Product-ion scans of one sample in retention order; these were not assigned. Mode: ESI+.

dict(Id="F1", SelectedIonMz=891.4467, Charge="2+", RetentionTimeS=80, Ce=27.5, masses=[193.7723,853.4766,853.9736,1743.9539,1744.9509], heights=[6,2,3,100,17])

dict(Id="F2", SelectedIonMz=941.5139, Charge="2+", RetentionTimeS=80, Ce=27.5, masses=[941.5248,1860.0520,1861.0503], heights=[100,2,3])

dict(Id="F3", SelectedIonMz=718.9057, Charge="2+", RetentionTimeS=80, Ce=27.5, masses=[111.0443,131.0705,133.0863,155.0706,177.1124,217.1056,261.1318,305.1582,349.1844,393.2103,437.2367,481.2629,497.2351,525.2901,569.3150,613.3448,785.4131,829.4402,873.4691,917.4953,1058.5726,1059.0808,1067.5917,1111.6108,1155.6368,1199.6638,1243.6902,1287.7177], heights=[11,9,100,8,19,9,13,19,21,26,33,34,9,29,17,11,9,9,12,10,10,15,11,24,33,42,38,26])

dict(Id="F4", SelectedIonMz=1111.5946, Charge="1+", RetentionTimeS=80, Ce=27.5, masses=[91.9516,123.5034,123.5136,1111.6105], heights=[1,1,5,100])

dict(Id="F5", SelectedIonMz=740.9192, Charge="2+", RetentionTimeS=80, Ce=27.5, masses=[111.0444,131.0706,133.0863,177.1126,261.1319,305.1585,349.1840,393.2106,437.2368,481.2641,525.2897,569.3163,613.3425,829.4374,873.4722,917.4943,961.5213,1005.5486,1049.5618,1067.5826,1111.6132,1155.6357,1199.6667,1243.6912,1260.6630,1287.7168,1288.7141,1331.7417], heights=[13,8,100,21,16,19,25,27,30,34,37,25,11,8,9,12,9,8,8,9,16,25,34,45,9,41,9,30])

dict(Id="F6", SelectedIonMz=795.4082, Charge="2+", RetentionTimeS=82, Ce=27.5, masses=[172.4308,795.4189,1551.8754,1552.8751], heights=[5,56,100,20])

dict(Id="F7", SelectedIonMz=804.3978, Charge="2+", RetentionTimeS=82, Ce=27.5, masses=[111.0446,113.0590,131.0709,133.0863,137.0600,155.0710,157.0858,174.4293,175.0958,177.1127,199.0961,221.1375,239.1493,243.1222,283.1742,287.1473,327.2023,331.1752,371.2265,375.2002,419.2285,459.2794,463.2536,804.4047,1567.8655,1568.8521,1569.8539,1570.8336], heights=[7,5,8,100,6,10,3,4,6,33,4,5,6,5,6,5,8,5,4,5,5,4,4,48,16,88,97,10])

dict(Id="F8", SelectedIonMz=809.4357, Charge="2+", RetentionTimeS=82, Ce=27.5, masses=[809.4458,1595.9071], heights=[100,2])

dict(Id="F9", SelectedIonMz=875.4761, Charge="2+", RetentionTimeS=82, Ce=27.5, masses=[875.4864,1727.9858,1728.9789], heights=[100,3,4])

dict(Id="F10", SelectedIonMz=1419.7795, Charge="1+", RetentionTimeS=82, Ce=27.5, masses=[157.7425,157.7570,1419.7960], heights=[1,6,100])

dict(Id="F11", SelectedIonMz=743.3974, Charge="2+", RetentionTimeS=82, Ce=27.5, masses=[133.0862,743.4059,1463.8264,1464.8059], heights=[1,100,3,1])

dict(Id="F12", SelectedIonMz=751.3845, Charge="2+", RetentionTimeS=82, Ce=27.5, masses=[133.0844,162.6469,751.3928,1463.8228,1464.8236], heights=[3,7,46,100,21])

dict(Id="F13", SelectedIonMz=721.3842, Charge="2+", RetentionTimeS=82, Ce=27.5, masses=[133.0863,721.3929,1419.7976], heights=[1,100,3])

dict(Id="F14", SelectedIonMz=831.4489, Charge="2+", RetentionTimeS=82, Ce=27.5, masses=[831.4586,1639.9333], heights=[100,2])

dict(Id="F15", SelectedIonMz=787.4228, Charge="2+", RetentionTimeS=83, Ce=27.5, masses=[787.4324,1551.8749], heights=[100,3])

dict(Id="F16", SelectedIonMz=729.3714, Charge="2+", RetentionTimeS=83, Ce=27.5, masses=[133.0862,157.7552,729.3801,1419.7960,1420.7963], heights=[7,7,43,100,26])

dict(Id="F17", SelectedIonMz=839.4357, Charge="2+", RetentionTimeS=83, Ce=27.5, masses=[182.2145,839.4463,1639.9299,1640.9182], heights=[5,83,100,28])

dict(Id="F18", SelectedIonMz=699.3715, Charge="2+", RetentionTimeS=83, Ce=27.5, masses=[133.0863,177.1132,699.3796,1375.7720,1376.7786], heights=[2,1,100,4,1])

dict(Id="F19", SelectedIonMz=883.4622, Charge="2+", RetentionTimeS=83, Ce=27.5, masses=[191.9983,853.9713,883.4721,1727.9805,1728.9760], heights=[5,2,95,100,30])

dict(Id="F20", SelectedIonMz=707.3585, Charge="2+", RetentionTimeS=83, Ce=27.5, masses=[133.0863,152.8631,707.3672,1375.7704,1376.7633], heights=[4,7,33,100,10])

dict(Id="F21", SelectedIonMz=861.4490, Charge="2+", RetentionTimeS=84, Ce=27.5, masses=[187.1066,861.4594,1683.9553,1684.9442], heights=[5,95,100,21])

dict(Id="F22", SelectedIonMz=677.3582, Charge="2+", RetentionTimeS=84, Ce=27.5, masses=[111.0450,113.0604,131.0712,133.0863,155.0706,177.1120,677.3664,1331.7430], heights=[1,1,1,6,1,1,100,4])

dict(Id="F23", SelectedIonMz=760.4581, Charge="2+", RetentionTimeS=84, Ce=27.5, masses=[109.0652,111.0444,113.0600,117.0917,131.0707,133.0863,137.0600,155.0710,157.0866,175.0969,177.1127,195.1230,199.0971,221.1398,239.1493,243.1236,283.1758,287.1494,327.2032,331.1763,371.2277,375.2030,419.2329,463.2527,1479.7773,1480.8041,1481.8041,1482.7778], heights=[2,7,6,2,8,100,5,8,2,5,28,3,4,3,5,3,7,5,6,4,4,4,4,2,3,16,16,3])

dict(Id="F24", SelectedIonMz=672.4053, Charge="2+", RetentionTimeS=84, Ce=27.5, masses=[95.0494,99.0443,107.0708,111.0446,113.0603,117.0915,130.0867,131.0709,133.0863,137.0598,151.0972,155.0708,157.0862,175.0972,177.1126,195.1240,199.0973,219.1235,239.1499,243.1233,283.1754,287.1491,327.2021,331.1755,375.2025,463.2538,1304.6931,1305.6979], heights=[8,5,3,12,8,2,3,7,100,7,3,10,3,6,31,6,4,3,7,6,7,7,5,3,4,3,10,10])

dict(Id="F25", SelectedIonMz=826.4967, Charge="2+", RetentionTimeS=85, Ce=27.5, masses=[117.0912,131.0707,133.0863,137.0595,155.0708,175.0968,177.1127,179.2096,179.3213,195.1231,199.0965,221.1387,239.1485,243.1235,283.1772,287.1500,327.2019,331.1772,371.2291,375.2031,419.2304,459.2829,507.2829,699.3798,1611.9092,1612.8828,1613.8799,1614.8683], heights=[3,10,100,5,7,6,33,3,3,4,5,5,6,4,6,5,6,3,5,4,4,3,3,3,10,61,59,10])

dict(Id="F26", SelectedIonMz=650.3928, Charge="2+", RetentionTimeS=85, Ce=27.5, masses=[91.9502,95.0494,99.0447,111.0450,113.0605,117.0918,131.0707,133.0863,137.0608,151.0969,155.0714,157.0865,175.0975,177.1124,195.1243,199.0977,201.1122,239.1498,243.1240,283.1771,287.1508,327.2027,331.1763,371.2267,375.2021,459.2857,1260.6512,1261.6614], heights=[5,8,5,8,6,3,8,100,6,4,8,2,5,24,5,5,2,4,6,7,6,3,4,2,2,2,7,9])

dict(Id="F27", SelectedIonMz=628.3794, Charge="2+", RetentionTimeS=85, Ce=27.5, masses=[87.0444,89.0600,91.9512,95.0494,99.0445,107.0707,111.0445,113.0600,131.0703,133.0863,137.0599,141.3279,151.0974,155.0710,175.0966,177.1125,195.1236,199.0970,221.1404,239.1499,243.1241,283.1748,287.1498,327.2029,331.1776,506.6171,1216.6222,1217.6246], heights=[24,100,7,7,5,4,7,5,5,78,5,3,3,8,2,22,7,4,3,8,6,5,5,3,4,3,6,9])

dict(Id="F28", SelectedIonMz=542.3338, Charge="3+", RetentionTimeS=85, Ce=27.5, masses=[117.6707,119.8319,133.0858,159.7589,161.3553,173.8663,177.9179,191.7213,255.1746,284.0857,336.8793,392.8294,427.5379,527.4089,778.1746,810.0977], heights=[50,40,82,60,64,60,61,63,64,74,68,83,80,85,96,100])

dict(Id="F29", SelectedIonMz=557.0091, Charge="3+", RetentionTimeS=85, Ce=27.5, masses=[118.6796,133.0861,154.6206,179.5037,215.6650,245.7999,430.6814,588.4454,806.5229,1383.8060], heights=[28,59,41,45,46,44,55,51,63,100])

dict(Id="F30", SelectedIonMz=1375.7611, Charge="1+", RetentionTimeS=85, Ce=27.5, masses=[152.8508,152.8649,200.0229,481.4082,488.4192,916.1954,1140.9781,1375.7705], heights=[2,6,1,1,1,1,1,100])

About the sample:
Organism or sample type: Mus musculus
Instrument: Thermo Q Exactive Orbitrap
Run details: treatment: vehicle; material: blood plasma; medium: high-fat diet; sample source: Plasma; diet: HFD; chromatography: Reversed phase; Thermo Acclaim C30 (150 x 2.1mm,3um)
Title: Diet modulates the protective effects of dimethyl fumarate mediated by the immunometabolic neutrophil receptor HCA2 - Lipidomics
